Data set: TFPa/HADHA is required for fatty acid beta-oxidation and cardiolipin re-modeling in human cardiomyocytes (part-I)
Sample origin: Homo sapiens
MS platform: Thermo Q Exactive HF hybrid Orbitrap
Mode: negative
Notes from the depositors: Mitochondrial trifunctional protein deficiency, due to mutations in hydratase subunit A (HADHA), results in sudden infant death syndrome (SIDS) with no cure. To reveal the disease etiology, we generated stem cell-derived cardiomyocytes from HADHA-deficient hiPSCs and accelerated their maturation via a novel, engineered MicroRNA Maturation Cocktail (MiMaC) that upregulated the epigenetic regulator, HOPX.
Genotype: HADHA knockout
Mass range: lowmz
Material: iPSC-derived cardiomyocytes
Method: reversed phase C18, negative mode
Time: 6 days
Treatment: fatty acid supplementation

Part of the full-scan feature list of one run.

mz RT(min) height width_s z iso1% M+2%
211.230 8.93 1.6e5 4 - - -
212.065 8.97 7.1e5 9 - - -
212.056 8.97 2.6e5 6 - - -
116.927 9.00 7.9e5 3 - - -
370.244 9.00 2.3e5 21 - - -
751.512 9.00 1.4e5 2 2 71 -
212.052 9.00 1.3e5 4 - - -
394.288 9.00 1.3e5 10 - - -
211.227 9.02 2.1e5 4 - - -
212.086 9.02 8.8e5 25 - - -
212.927 9.02 2.1e5 4 - - -
395.266 9.02 1.7e5 11 - - -
116.927 9.03 7.4e5 2 - - -
101.932 9.03 5.9e5 6 - - -
118.040 9.04 4.3e5 18 - - -
394.263 9.05 7.7e5 58 - - -
481.331 9.05 2.5e5 17 - - -
508.350 9.05 1.9e5 16 - - -
795.596 9.05 1.7e5 4 - - -
469.266 9.05 1.5e5 4 - - -
822.615 9.05 1.5e5 8 - - -
705.554 9.05 1.4e5 2 - - -
369.241 9.05 8.4e5 64 - - -
116.933 9.05 1.4e5 13 - - -
101.932 9.06 6.1e5 4 - - -
368.247 9.06 5.6e5 63 - - -
121.943 9.06 1.5e5 9 - - -
116.927 9.07 8.5e5 4 - - -
215.896 9.07 1.3e5 9 - - -
212.100 9.08 1.4e5 5 - - -
120.056 9.08 3.8e5 16 1 7 -
700.989 9.10 1.4e5 4 - - -
212.129 9.11 6.3e5 3 - - -
119.024 9.11 2.3e5 105 - - -
211.229 9.11 1.5e5 7 - - -
139.006 9.12 6.9e5 8 - - -
106.040 9.12 4.3e5 44 - - -
493.359 9.12 1.7e5 9 - - -
263.950 9.12 1.5e5 6 - - -
116.927 9.13 6.7e5 2 - - -
101.932 9.13 5.5e5 4 - - -
726.504 9.13 4.2e5 6 1 53 -
130.040 9.13 3.7e5 138 - - -
713.495 9.13 3.6e5 5 2 86 -
805.625 9.13 2.0e5 5 - - -
700.488 9.13 1.7e5 6 - - -
473.282 9.13 1.5e5 3 - - -
577.415 9.13 1.3e5 5 1 30 -
294.180 9.13 1.2e5 7 - - -
134.894 9.13 3.1e5 3 - - -
116.927 9.14 7.0e5 2 - - -
212.019 9.15 7.9e5 5 - - -
727.005 9.15 4.0e5 6 - - -
208.352 9.17 1.5e5 15 - - -
115.919 9.18 9.5e5 2 - - -
739.511 9.18 1.9e5 5 - - -
212.097 9.18 1.5e5 3 - - -
215.899 9.19 1.5e5 7 - - -
139.006 9.19 7.0e5 28 - - -
211.227 9.19 1.7e5 5 - - -
740.013 9.22 1.5e5 6 - - -
212.134 9.22 5.0e5 4 - - -
212.056 9.22 2.5e5 12 - - -
212.052 9.22 1.3e5 4 - - -
861.679 9.25 1.2e5 4 - - -
820.643 9.26 2.3e5 5 - - -
239.059 9.26 1.7e5 2 - - -
619.462 9.26 1.6e5 5 - - -
806.627 9.26 1.3e5 5 - - -
116.971 9.27 3.1e5 24 - - -
577.415 9.27 1.4e5 4 1 28 -
212.100 9.27 1.3e5 6 - - -
118.968 9.28 1.4e5 4 - - -
156.056 9.28 1.4e5 11 - - -
862.685 9.29 1.4e5 4 - - -
120.056 9.30 4.1e5 62 - - -
118.040 9.30 3.9e5 4 - - -
208.353 9.30 1.4e5 11 - - -
215.896 9.30 1.3e5 10 - - -
137.035 9.31 1.3e5 6 - - -
159.975 9.31 8.9e5 30 - - -
212.018 9.31 8.0e5 20 - - -
158.938 9.33 1.7e5 7 - - -
508.350 9.33 1.6e5 11 - - -
140.985 9.33 1.3e5 7 - - -
220.020 9.35 2.9e5 56 - - -
211.227 9.35 1.6e5 4 - - -
114.935 9.36 2.6e5 11 - - -
141.052 9.36 2.6e5 31 - - -
101.932 9.36 6.5e5 9 - - -
116.927 9.37 7.5e5 6 - - -
469.266 9.37 1.5e5 12 - - -
118.040 9.40 4.0e5 107 - - -
109.039 9.40 3.5e5 47 - - -
143.020 9.40 1.5e5 7 - - -
212.059 9.41 3.9e5 49 - - -
211.228 9.41 1.9e5 5 - - -
701.496 9.41 1.5e5 6 2 104 -
212.052 9.43 1.6e5 3 - - -
369.159 9.43 1.4e5 3 - - -
